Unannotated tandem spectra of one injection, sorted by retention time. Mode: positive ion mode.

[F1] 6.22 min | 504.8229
89.057  46 | 124.077  54 | 133.078  48 | 155.107  43 | 188.106  77 | 210.094  68 | 210.121  80 | 237.092  41 | 240.925  41 | 255.039  48 | 259.884  61 | 311.206  55 | 331.172  54 | 355.726  48 | 375.209  43 | 392.198  46 | 409.126  82 | 419.265  45 | 433.172  45 | 440.716  61 | 456.151  48 | 457.266  52 | 484.039  55 | 496.305  87 | 496.821  100 | 497.329  61 | 501.963  45 | 503.277  95

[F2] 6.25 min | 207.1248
105.033  12 | 107.088  12 | 124.087  5 | 148.085  25 | 149.057  6 | 154.936  6 | 161.991  6 | 162.012  7 | 163.092  7 | 165.112  33 | 166.098  12 | 166.122  11 | 184.990  7 | 197.014  8 | 207.125  100

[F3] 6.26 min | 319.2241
133.050  4 | 144.993  4 | 149.061  5 | 151.058  6 | 164.929  5 | 192.937  4 | 222.007  5 | 228.965  4 | 252.915  7 | 261.106  5 | 261.291  7 | 272.931  11 | 273.193  5 | 303.027  5 | 317.015  4 | 319.224  100

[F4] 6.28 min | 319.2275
105.036  47 | 132.958  51 | 145.057  43 | 149.060  77 | 164.928  100 | 167.043  42 | 169.103  43 | 181.126  38 | 213.158  49 | 218.878  51 | 224.146  42 | 237.904  43 | 258.740  64 | 261.021  38

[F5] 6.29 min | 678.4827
89.060  6 | 337.104  48 | 338.110  9 | 365.136  100 | 366.139  13 | 678.475  9

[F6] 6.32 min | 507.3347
83.086  42 | 95.083  50 | 149.057  55 | 149.088  30 | 203.113  50 | 227.014  32 | 242.990  40 | 277.999  40 | 284.169  27 | 286.853  30 | 289.088  43 | 298.920  32 | 309.146  55 | 327.128  32 | 327.180  32 | 337.055  53 | 337.103  100 | 375.191  35 | 408.168  35 | 409.040  35 | 421.211  27 | 443.162  32 | 449.245  55 | 471.268  30 | 505.153  50 | 505.327  80

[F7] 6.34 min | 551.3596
85.102  10 | 141.162  8 | 142.944  10 | 144.965  8 | 150.066  10 | 181.076  10 | 208.924  6 | 229.932  8 | 289.089  8 | 293.241  10 | 297.077  7 | 318.202  16 | 332.848  6 | 395.033  7 | 401.276  6 | 438.260  8 | 469.053  7 | 476.208  7 | 505.666  8 | 513.336  10 | 518.988  9 | 526.994  9 | 548.057  12 | 548.445  7 | 549.006  6 | 549.294  12 | 549.340  12 | 551.361  100

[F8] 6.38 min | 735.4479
88.044  6 | 172.958  5 | 173.137  4 | 185.098  4 | 192.921  4 | 305.243  7 | 337.103  11 | 338.114  4 | 362.055  5 | 395.227  5 | 418.963  4 | 421.244  7 | 448.241  8 | 461.226  4 | 495.280  5 | 542.530  5 | 583.227  4 | 583.836  6 | 584.187  4 | 585.145  4 | 641.102  4 | 689.436  18 | 691.434  4 | 723.451  5 | 731.987  8 | 732.480  13 | 732.549  6 | 735.450  100

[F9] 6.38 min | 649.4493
337.105  100 | 338.109  13 | 649.451  13

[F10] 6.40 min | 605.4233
208.058  6 | 261.072  5 | 267.049  5 | 338.100  5 | 365.139  6 | 366.125  7 | 383.094  5 | 405.198  6 | 456.283  5 | 459.201  5 | 469.351  5 | 478.787  6 | 480.166  8 | 490.146  9 | 507.405  6 | 517.011  9 | 523.994  5 | 537.393  7 | 545.272  5 | 562.812  5 | 601.788  4 | 602.204  17 | 602.295  6 | 602.373  10 | 602.863  5 | 603.156  8 | 603.224  7 | 605.427  100

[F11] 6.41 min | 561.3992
97.064  5 | 128.061  6 | 128.955  4 | 172.933  5 | 177.111  5 | 215.087  4 | 223.039  5 | 230.919  4 | 243.285  9 | 254.137  6 | 261.108  4 | 267.156  5 | 281.292  5 | 289.101  7 | 373.069  4 | 381.157  4 | 420.784  4 | 424.972  5 | 433.951  4 | 444.307  6 | 444.948  4 | 492.047  8 | 495.154  5 | 500.082  6 | 513.140  5 | 519.265  6 | 559.273  4 | 561.400  100

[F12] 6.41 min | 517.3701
85.101  9 | 136.076  5 | 172.953  3 | 184.075  5 | 202.036  4 | 256.114  4 | 261.011  5 | 276.152  6 | 296.032  3 | 296.863  4 | 321.223  4 | 327.187  3 | 327.756  5 | 346.243  4 | 356.837  5 | 384.836  4 | 388.797  4 | 399.183  3 | 417.241  4 | 417.828  6 | 424.871  3 | 435.146  4 | 443.292  3 | 447.212  7 | 485.812  3 | 513.152  3 | 515.369  5 | 517.371  100

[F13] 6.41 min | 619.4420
147.082  6 | 149.040  4 | 149.064  10 | 180.908  4 | 188.103  4 | 221.139  5 | 242.986  6 | 269.125  5 | 274.944  5 | 287.949  5 | 311.948  4 | 314.169  4 | 315.263  4 | 321.228  13 | 338.107  6 | 345.230  6 | 357.268  8 | 364.913  7 | 432.025  4 | 435.237  6 | 443.679  4 | 540.005  7 | 559.948  6 | 562.192  5 | 567.175  7 | 601.092  4 | 617.414  6 | 619.440  100

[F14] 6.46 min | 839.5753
111.049  6 | 177.114  4 | 180.901  4 | 302.900  6 | 332.376  4 | 337.106  4 | 357.222  4 | 367.155  4 | 410.962  4 | 424.817  4 | 482.336  4 | 505.977  3 | 526.769  4 | 527.151  4 | 539.155  4 | 675.968  4 | 697.030  3 | 711.103  4 | 739.399  4 | 760.125  4 | 776.963  4 | 808.014  4 | 809.577  4 | 827.144  6 | 836.627  12 | 837.336  4 | 837.583  14 | 839.573  100

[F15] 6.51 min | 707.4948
85.105  2 | 118.038  1 | 133.086  2 | 146.110  2 | 184.213  1 | 233.170  2 | 250.170  1 | 290.825  2 | 303.194  1 | 334.870  1 | 336.929  1 | 337.106  2 | 365.138  13 | 366.135  3 | 368.216  1 | 410.866  2 | 464.403  1 | 479.712  2 | 489.012  1 | 492.788  1 | 571.058  2 | 587.087  1 | 595.893  1 | 603.260  1 | 663.101  1 | 664.218  1 | 704.622  1 | 707.493  100

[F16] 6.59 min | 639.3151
325.198  100 | 326.204  18 | 337.104  75 | 338.110  21

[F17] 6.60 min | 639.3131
133.088  7 | 325.199  99 | 326.205  18 | 337.104  100 | 338.111  24

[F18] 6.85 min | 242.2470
85.104  5 | 99.079  3 | 113.132  3 | 121.102  2 | 142.948  8 | 183.001  3 | 196.973  4 | 199.770  4 | 242.249  100

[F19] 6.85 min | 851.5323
87.044  5 | 145.083  4 | 158.986  5 | 228.900  5 | 287.218  5 | 304.955  4 | 357.944  5 | 362.868  5 | 364.861  4 | 365.145  5 | 374.313  4 | 383.243  5 | 509.018  6 | 511.156  4 | 526.954  4 | 554.275  4 | 618.161  4 | 747.492  4 | 763.486  5 | 805.535  5 | 806.542  5 | 807.999  34 | 808.991  4 | 809.052  5 | 847.577  6 | 848.635  8 | 849.425  5 | 851.533  100

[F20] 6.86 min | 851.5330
87.044  5 | 224.023  4 | 262.908  4 | 273.097  4 | 283.945  5 | 317.949  4 | 337.097  4 | 338.107  7 | 365.144  4 | 421.234  4 | 513.236  4 | 548.975  4 | 629.422  5 | 644.526  5 | 692.945  4 | 705.429  4 | 748.459  4 | 779.968  4 | 805.539  8 | 806.546  4 | 807.348  4 | 807.990  12 | 808.025  14 | 809.026  5 | 847.602  8 | 848.650  5 | 849.851  4 | 851.532  100

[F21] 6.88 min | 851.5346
87.030  6 | 87.047  11 | 136.117  5 | 161.076  9 | 234.960  5 | 236.948  5 | 278.159  6 | 305.164  5 | 324.198  5 | 337.101  11 | 415.257  7 | 431.950  5 | 459.255  5 | 470.692  6 | 480.937  7 | 492.807  5 | 545.372  6 | 656.004  6 | 747.513  6 | 748.476  7 | 784.466  6 | 805.542  18 | 807.532  7 | 808.004  29 | 809.016  6 | 817.970  6 | 824.914  5 | 851.538  100

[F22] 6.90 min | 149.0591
105.033  24 | 149.058  100

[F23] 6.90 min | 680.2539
337.105  50 | 338.106  10 | 365.135  100 | 366.139  20 | 677.492  14 | 678.487  5

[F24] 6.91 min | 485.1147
89.062  7 | 99.118  7 | 113.134  4 | 156.142  4 | 170.943  7 | 227.052  7 | 244.898  4 | 266.879  5 | 281.054  9 | 290.908  4 | 299.077  7 | 302.955  4 | 348.169  4 | 359.318  5 | 365.131  8 | 374.054  6 | 384.847  6 | 427.021  7 | 439.307  5 | 449.334  5 | 461.932  4 | 463.084  4 | 465.375  20 | 466.383  6 | 478.831  7 | 483.307  7 | 483.394  7 | 485.116  100

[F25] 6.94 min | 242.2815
85.100  12 | 137.077  3 | 142.950  8 | 167.138  4 | 171.134  4 | 216.919  3 | 242.282  100

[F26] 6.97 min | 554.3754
117.095  17 | 119.953  8 | 120.062  8 | 142.950  5 | 164.931  11 | 191.063  7 | 215.149  11 | 217.748  6 | 233.169  5 | 242.287  5 | 246.049  8 | 285.047  8 | 302.205  6 | 332.203  5 | 337.107  33 | 366.800  5 | 448.305  7 | 456.178  5 | 457.061  5 | 465.341  5 | 493.031  6 | 495.999  8 | 506.268  8 | 508.965  6 | 511.297  11 | 519.989  7 | 543.882  9 | 554.368  100

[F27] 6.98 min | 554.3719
89.059  11 | 117.057  10 | 142.952  13 | 193.052  8 | 203.130  8 | 215.011  8 | 215.141  10 | 224.157  5 | 242.283  6 | 262.896  7 | 273.180  9 | 291.051  10 | 328.101  6 | 337.073  6 | 337.103  16 | 372.239  6 | 378.334  7 | 391.139  7 | 403.861  5 | 455.213  8 | 466.826  6 | 496.319  7 | 510.807  5 | 528.041  9 | 529.494  10 | 537.003  7 | 551.492  8 | 554.372  100

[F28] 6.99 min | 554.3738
74.940  6 | 133.978  8 | 157.098  9 | 164.928  5 | 186.124  8 | 189.149  9 | 215.142  5 | 233.154  7 | 233.174  8 | 244.167  7 | 262.906  12 | 270.281  8 | 276.908  7 | 292.847  6 | 292.901  5 | 302.207  9 | 337.107  35 | 355.191  7 | 374.858  6 | 382.867  5 | 461.759  10 | 481.867  6 | 501.903  11 | 538.998  5 | 543.867  7 | 551.633  13 | 552.393  6 | 554.375  100

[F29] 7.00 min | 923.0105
175.987  10 | 227.928  3 | 229.918  6 | 232.923  3 | 245.937  6 | 247.932  14 | 250.913  5 | 299.928  5 | 319.926  5 | 320.923  4 | 321.928  11 | 339.935  4 | 431.951  6 | 433.939  4 | 453.946  6 | 454.928  4 | 543.961  4 | 545.960  5 | 565.966  20 | 566.958  5 | 657.973  4 | 675.987  8 | 677.974  33 | 678.977  6 | 789.992  54 | 791.004  13 | 808.004  5 | 923.013  100

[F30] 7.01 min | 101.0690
90.947  5 | 98.009  6 | 101.069  100

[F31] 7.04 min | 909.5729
87.045  4 | 142.947  3 | 157.125  3 | 164.936  3 | 205.106  4 | 213.097  3 | 244.907  4 | 262.953  5 | 337.113  5 | 395.383  5 | 396.826  4 | 430.304  4 | 482.043  4 | 537.702  4 | 562.773  5 | 583.124  4 | 646.565  3 | 681.070  5 | 764.617  4 | 805.523  4 | 834.734  4 | 859.027  6 | 863.572  14 | 864.468  4 | 906.554  7 | 906.675  4 | 906.931  5 | 909.573  100

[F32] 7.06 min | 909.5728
87.045  4 | 142.947  5 | 163.017  3 | 164.932  5 | 211.145  5 | 251.084  5 | 275.723  6 | 279.064  4 | 280.828  4 | 284.154  4 | 352.871  6 | 365.155  8 | 382.860  6 | 481.429  4 | 528.923  4 | 532.879  5 | 616.579  4 | 748.687  7 | 805.510  6 | 863.589  7 | 864.573  7 | 867.573  4 | 900.460  4 | 905.626  5 | 906.280  4 | 906.640  4 | 906.864  4 | 909.577  100

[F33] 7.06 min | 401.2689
81.070  8 | 89.056  8 | 149.056  7 | 163.077  8 | 177.904  9 | 193.970  8 | 211.131  14 | 242.898  6 | 253.003  9 | 270.928  6 | 283.259  7 | 296.828  6 | 311.294  14 | 312.296  8 | 340.855  7 | 360.871  6 | 373.804  10 | 382.330  7 | 398.187  7 | 399.071  8 | 399.249  12 | 399.307  50 | 401.264  100

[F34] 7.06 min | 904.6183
82.948  11 | 87.043  47 | 127.086  11 | 145.067  14 | 157.024  13 | 215.029  13 | 245.087  10 | 337.099  12 | 355.287  10 | 366.000  10 | 371.229  12 | 390.745  12 | 394.855  12 | 395.248  15 | 408.817  12 | 411.365  12 | 469.242  10 | 510.266  13 | 514.797  13 | 559.511  11 | 596.610  12 | 600.708  12 | 725.470  10 | 749.488  12 | 863.573  14 | 900.561  13 | 902.819  13 | 904.625  100

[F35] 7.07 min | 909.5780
87.046  3 | 284.890  4 | 314.856  2 | 337.105  3 | 338.231  3 | 352.940  3 | 396.960  2 | 412.809  2 | 415.227  3 | 466.803  2 | 497.044  2 | 619.420  3 | 727.127  4 | 733.124  2 | 753.578  2 | 764.500  3 | 819.150  3 | 847.466  3 | 863.562  7 | 864.111  2 | 864.571  4 | 865.594  2 | 869.167  3 | 877.049  4 | 905.627  12 | 906.371  3 | 906.624  7 | 909.575  100

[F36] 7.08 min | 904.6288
87.036  18 | 189.157  11 | 203.123  14 | 229.052  11 | 261.173  24 | 284.878  13 | 331.153  15 | 337.106  19 | 377.234  13 | 382.867  14 | 388.820  15 | 399.231  12 | 487.481  18 | 509.013  15 | 511.991  19 | 529.316  12 | 551.376  13 | 587.309  12 | 632.334  17 | 736.536  11 | 805.311  12 | 806.535  13 | 821.382  11 | 863.575  30 | 865.594  17 | 902.517  14 | 903.113  13 | 904.627  100

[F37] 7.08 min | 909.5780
87.015  4 | 87.040  3 | 113.130  3 | 203.123  4 | 280.154  3 | 284.888  3 | 291.156  4 | 382.879  5 | 481.080  3 | 567.309  3 | 569.330  3 | 616.777  3 | 653.368  3 | 674.529  3 | 685.064  5 | 744.690  3 | 750.774  5 | 791.430  3 | 800.076  5 | 805.545  4 | 810.617  5 | 863.570  8 | 864.573  5 | 865.568  6 | 905.631  15 | 906.616  8 | 907.607  5 | 909.572  100

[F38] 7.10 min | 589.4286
142.947  3 | 164.930  4 | 173.115  4 | 177.133  5 | 202.914  4 | 218.132  4 | 262.894  4 | 289.247  3 | 294.279  4 | 304.817  3 | 312.890  3 | 337.071  4 | 353.098  3 | 353.304  5 | 365.129  3 | 372.241  4 | 392.075  4 | 411.369  10 | 412.359  5 | 419.055  4 | 518.802  3 | 549.135  4 | 551.450  3 | 571.417  5 | 578.827  4 | 585.463  3 | 587.458  4 | 589.430  100

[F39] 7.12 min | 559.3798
121.062  6 | 148.981  5 | 164.927  4 | 175.122  5 | 242.273  6 | 244.287  5 | 270.929  5 | 288.914  5 | 337.120  4 | 338.035  5 | 338.103  5 | 348.939  6 | 430.720  4 | 472.130  6 | 475.742  4 | 513.405  5 | 528.009  7 | 556.517  5 | 557.860  5 | 559.383  100

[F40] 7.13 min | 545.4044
80.950  7 | 89.053  9 | 117.090  8 | 149.061  6 | 157.103  8 | 160.967  7 | 189.913  7 | 233.079  8 | 233.160  5 | 243.093  6 | 262.914  9 | 294.861  5 | 333.247  7 | 337.095  16 | 338.115  5 | 351.056  5 | 360.203  5 | 373.106  6 | 401.155  5 | 432.909  6 | 451.053  5 | 469.063  6 | 477.244  6 | 485.375  5 | 518.379  7 | 543.392  6 | 543.456  7 | 545.401  100

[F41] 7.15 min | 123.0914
83.061  100

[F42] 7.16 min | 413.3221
81.072  7 | 82.026  4 | 101.063  3 | 123.115  7 | 124.938  6 | 145.104  5 | 149.060  25 | 164.929  5 | 172.028  6 | 212.150  3 | 266.875  4 | 281.893  3 | 318.098  4 | 340.855  8 | 366.947  6 | 411.147  4 | 413.323  100

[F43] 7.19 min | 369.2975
101.059  7 | 101.108  6 | 121.099  7 | 124.087  9 | 233.173  6 | 243.231  5 | 287.202  9 | 289.144  4 | 310.939  10 | 324.661  5 | 335.329  5 | 367.150  11 | 367.202  7 | 369.296  100

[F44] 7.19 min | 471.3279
105.031  7 | 137.010  4 | 147.113  4 | 159.206  4 | 164.996  4 | 175.011  6 | 214.995  3 | 251.046  14 | 261.110  4 | 268.942  5 | 274.867  5 | 289.908  4 | 307.117  15 | 317.252  4 | 363.172  15 | 367.255  3 | 371.213  4 | 404.953  5 | 419.179  4 | 419.251  5 | 451.783  4 | 454.412  5 | 467.365  3 | 469.261  6 | 469.331  5 | 469.367  4 | 471.328  100

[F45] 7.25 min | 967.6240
210.094  4 | 217.183  3 | 221.138  3 | 244.897  3 | 266.871  3 | 299.157  4 | 353.135  3 | 416.031  4 | 457.273  3 | 472.902  3 | 519.266  5 | 579.173  4 | 606.926  3 | 622.296  3 | 701.467  3 | 732.443  3 | 779.120  3 | 783.000  3 | 790.573  4 | 805.528  3 | 824.429  3 | 858.424  4 | 866.339  3 | 921.588  5 | 923.604  4 | 963.653  6 | 964.653  6 | 967.622  100

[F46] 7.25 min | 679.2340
337.105  59 | 338.107  6 | 339.125  4 | 365.087  6 | 365.134  100 | 366.136  20

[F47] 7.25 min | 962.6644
87.044  100 | 142.947  20 | 209.079  21 | 227.135  17 | 291.210  17 | 357.048  38 | 357.268  32 | 365.142  25 | 388.775  23 | 433.310  18 | 443.746  16 | 515.822  16 | 524.797  16 | 532.317  24 | 553.969  16 | 582.326  21 | 583.844  22 | 646.505  18 | 717.475  18 | 744.252  20 | 843.520  17 | 849.427  16 | 863.577  32 | 887.047  22 | 919.569  17 | 921.620  35 | 922.557  29 | 962.675  41

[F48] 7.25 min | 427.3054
149.133  39 | 291.210  34 | 293.862  29 | 303.108  42 | 326.817  44 | 363.842  53 | 364.799  44 | 381.255  31 | 382.298  36 | 398.851  27 | 407.068  32 | 412.267  32 | 425.147  31 | 425.213  41 | 425.295  100

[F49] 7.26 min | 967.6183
87.043  11 | 123.075  3 | 149.062  2 | 198.906  3 | 277.044  2 | 296.846  2 | 364.895  3 | 365.131  4 | 367.151  3 | 384.820  2 | 412.830  3 | 457.261  3 | 588.987  3 | 618.864  3 | 634.748  2 | 653.336  3 | 674.996  3 | 691.442  4 | 709.391  5 | 729.435  3 | 863.563  3 | 876.611  3 | 921.615  6 | 922.608  9 | 963.649  4 | 964.674  4 | 965.152  3 | 967.614  100

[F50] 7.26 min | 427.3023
95.089  9 | 97.028  7 | 149.059  5 | 164.924  5 | 173.956  5 | 175.149  5 | 236.906  10 | 296.137  7 | 311.300  4 | 314.848  7 | 325.931  5 | 349.235  8 | 356.682  6 | 373.319  5 | 398.954  5 | 411.269  5 | 425.216  5 | 425.288  20 | 425.363  5 | 427.304  100

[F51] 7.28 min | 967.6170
87.042  7 | 155.071  3 | 158.994  4 | 175.109  4 | 284.248  3 | 301.223  3 | 383.204  4 | 400.840  3 | 405.289  3 | 428.354  5 | 579.587  7 | 648.397  4 | 650.230  4 | 660.916  3 | 724.973  3 | 755.726  3 | 831.750  7 | 863.559  3 | 864.575  7 | 898.575  3 | 921.606  13 | 922.626  5 | 923.606  3 | 963.706  6 | 964.664  6 | 964.722  3 | 965.657  5 | 967.620  100

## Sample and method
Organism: Homo sapiens
Mass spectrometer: maXis
Preparation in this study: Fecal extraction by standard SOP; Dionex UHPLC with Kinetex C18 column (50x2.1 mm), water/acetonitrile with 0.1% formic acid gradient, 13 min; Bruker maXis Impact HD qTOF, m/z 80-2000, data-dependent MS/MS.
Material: feces
Study: Danone fermentation study
